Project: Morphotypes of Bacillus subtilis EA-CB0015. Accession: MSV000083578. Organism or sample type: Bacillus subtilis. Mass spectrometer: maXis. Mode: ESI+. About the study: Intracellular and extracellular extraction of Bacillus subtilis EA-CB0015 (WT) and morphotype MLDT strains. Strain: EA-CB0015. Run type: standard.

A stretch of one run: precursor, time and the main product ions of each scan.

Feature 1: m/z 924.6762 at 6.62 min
ion 924.6716: 5352
ion 923.0200: 2820
ion 922.0161: 10000
ion 907.6434: 1566
ion 582.4112: 5620
ion 564.4023: 2218
ion 554.4161: 2744
ion 471.3542: 2194
ion 470.3357: 1499
ion 469.3265: 6919
ion 451.3172: 3193
ion 358.2765: 2007
ion 356.2387: 2498
ion 338.2343: 4387
ion 326.2426: 2971
ion 245.1861: 6958
ion 227.1753: 6606
ion 199.1792: 3818

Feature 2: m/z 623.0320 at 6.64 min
ion 623.0309: 9717
ion 558.0178: 3644
ion 541.0106: 1510
ion 540.0069: 10000
ion 478.9886: 611
ion 477.9875: 3913
ion 475.9938: 2365
ion 457.9840: 682
ion 455.9869: 2330
ion 415.9734: 1302
ion 413.9749: 1651
ion 395.9638: 607
ion 393.9693: 2769
ion 353.9550: 522
ion 351.9607: 1181
ion 331.9506: 1141
ion 329.9557: 568
ion 289.9445: 640

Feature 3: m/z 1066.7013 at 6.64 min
ion 1066.7076: 7622
ion 854.5500: 3059
ion 612.4174: 8330
ion 586.3779: 3491
ion 441.2680: 4219
ion 374.2284: 5884
ion 370.2588: 4360
ion 366.2618: 3628
ion 356.2172: 3413
ion 352.2493: 7402
ion 342.2019: 10000
ion 328.1845: 4419
ion 243.1333: 7603
ion 229.1178: 5181
ion 215.1357: 5825
ion 213.1619: 7153
ion 201.1203: 3218
ion 185.1640: 3184

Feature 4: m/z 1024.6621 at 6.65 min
ion 1024.6722: 7183
ion 783.4326: 5005
ion 711.4509: 3159
ion 685.4495: 6875
ion 667.4608: 3020
ion 568.3965: 5957
ion 455.3461: 3645
ion 455.3052: 8833
ion 441.2682: 6768
ion 414.1855: 3049
ion 360.2112: 2920
ion 352.2462: 10000
ion 342.2211: 5967
ion 338.1957: 4019
ion 328.1878: 3992
ion 229.1170: 4409
ion 227.1732: 6377
ion 199.1795: 3735

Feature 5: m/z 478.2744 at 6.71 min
ion 478.2737: 2462
ion 446.2587: 345
ion 366.2844: 396
ion 365.2860: 2600
ion 364.2813: 10000
ion 332.2592: 335
ion 251.0472: 360
ion 182.1567: 349
ion 157.1309: 767
ion 140.1080: 1127

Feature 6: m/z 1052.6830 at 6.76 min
ion 1052.6781: 5146
ion 1050.6738: 2098
ion 686.4509: 3108
ion 685.4482: 10000
ion 479.3071: 2058
ion 455.2860: 2374
ion 441.2688: 5996
ion 368.2362: 1752
ion 366.2248: 2690
ion 352.2444: 2751
ion 342.2032: 2766
ion 328.1859: 3069
ion 326.2418: 2954
ion 245.1833: 2262
ion 229.1180: 3403
ion 227.1758: 5337
ion 201.1238: 1958
ion 199.1819: 3245

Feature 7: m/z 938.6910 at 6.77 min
ion 938.6913: 10000
ion 921.6638: 2598
ion 709.5098: 2871
ion 597.4308: 2439
ion 596.4230: 8862
ion 578.4150: 1957
ion 570.4237: 5479
ion 568.4297: 3225
ion 484.3474: 2355
ion 483.3429: 9253
ion 465.3322: 4207
ion 370.2574: 4756
ion 352.2469: 6943
ion 326.2425: 3162
ion 245.1854: 5396
ion 227.1755: 7788
ion 213.1609: 1908
ion 199.1791: 3796

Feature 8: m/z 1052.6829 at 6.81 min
ion 1052.6910: 6846
ion 1050.6710: 4927
ion 686.4583: 4263
ion 685.4506: 10000
ion 554.3514: 3052
ion 497.3210: 3225
ion 441.2686: 8315
ion 395.2643: 2556
ion 384.2373: 2549
ion 366.2271: 4468
ion 360.2120: 3247
ion 342.1987: 3457
ion 338.2297: 2764
ion 328.1882: 3711
ion 245.1860: 3428
ion 229.1189: 3599
ion 227.1763: 7339
ion 199.1830: 2581

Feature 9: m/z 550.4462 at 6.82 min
ion 550.4441: 6167
ion 532.4253: 491
ion 322.2076: 363
ion 321.2061: 2634
ion 274.2765: 331
ion 265.1407: 1036
ion 258.2711: 344
ion 257.2659: 2102
ion 256.2629: 10000
ion 221.1189: 363
ion 175.1116: 520
ion 102.0938: 482

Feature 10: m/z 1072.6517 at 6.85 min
ion 1072.6550: 10000
ion 1070.6981: 255
ion 1069.7261: 459
ion 1068.7177: 342
ion 960.5660: 177
ion 501.3466: 215
ion 469.2959: 156
ion 455.2816: 167
ion 441.2759: 219
ion 367.2657: 183
ion 366.2633: 201
ion 342.2045: 258
ion 328.1779: 152
ion 326.2452: 183
ion 243.1363: 247
ion 229.1138: 285
ion 227.1760: 561
ion 199.1791: 166

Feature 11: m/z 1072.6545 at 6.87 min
ion 1072.6537: 10000
ion 1070.7322: 372
ion 1069.7080: 540
ion 1068.7133: 462
ion 959.5689: 201
ion 596.4272: 237
ion 441.2643: 204
ion 370.2538: 207
ion 356.2148: 238
ion 352.2466: 259
ion 342.2002: 446
ion 328.1864: 233
ion 326.2421: 268
ion 243.1361: 281
ion 228.1767: 277
ion 227.1737: 763
ion 200.1811: 223
ion 199.1787: 220

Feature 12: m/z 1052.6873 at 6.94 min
ion 1052.6876: 6372
ion 1050.6715: 4180
ion 686.4516: 4414
ion 685.4464: 10000
ion 683.4265: 4050
ion 592.3929: 3596
ion 483.3420: 5176
ion 479.3125: 5684
ion 459.2798: 3933
ion 441.2696: 7573
ion 370.2586: 3994
ion 366.2270: 5361
ion 352.2468: 3018
ion 342.2052: 2932
ion 338.2281: 3425
ion 328.1853: 4731
ion 229.1197: 3225
ion 227.1755: 8501
